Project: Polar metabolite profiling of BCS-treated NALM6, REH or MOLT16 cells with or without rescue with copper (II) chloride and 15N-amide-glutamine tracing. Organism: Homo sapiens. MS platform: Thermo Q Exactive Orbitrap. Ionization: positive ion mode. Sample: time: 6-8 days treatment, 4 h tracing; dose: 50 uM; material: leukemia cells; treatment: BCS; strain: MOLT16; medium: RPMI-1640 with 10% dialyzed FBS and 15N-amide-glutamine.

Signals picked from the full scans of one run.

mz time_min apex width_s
455.121 4.01 1.3e5 25
270.096 4.01 9.8e4 12
301.102 4.04 1.1e6 54
124.091 4.04 3.3e5 17
257.088 4.04 3.1e5 65
843.940 4.04 2.7e5 39
345.117 4.04 2.3e5 38
112.051 4.04 1.6e5 39
168.089 4.04 1.1e5 19
297.134 4.04 1.0e5 19
175.090 4.04 9.3e4 20
270.060 4.04 9.2e4 23
123.079 4.06 7.1e5 17
104.071 4.06 6.3e5 35
449.968 4.06 4.3e5 62
124.083 4.06 3.1e5 17
82.053 4.06 2.7e5 19
97.064 4.06 1.1e5 10
215.067 4.08 5.8e5 52
139.050 4.08 4.2e5 56
155.045 4.08 3.4e5 51
178.123 4.08 1.4e5 33
284.294 4.08 1.4e5 38
199.145 4.08 1.1e5 19
282.053 4.08 9.3e4 14
214.119 4.11 1.8e5 59
337.102 4.11 1.2e5 35
211.054 4.11 1.1e5 20
206.083 4.11 1.0e5 20
442.037 4.13 2.2e5 41
102.091 4.13 1.3e5 14
116.071 4.13 1.1e5 17
447.113 4.13 1.1e5 16
128.034 4.13 1.0e5 14
369.109 4.13 8.5e4 10
157.097 4.16 5.4e5 35
286.065 4.16 2.1e5 20
270.090 4.16 2.1e5 26
258.073 4.18 4.9e5 55
164.056 4.18 2.2e5 16
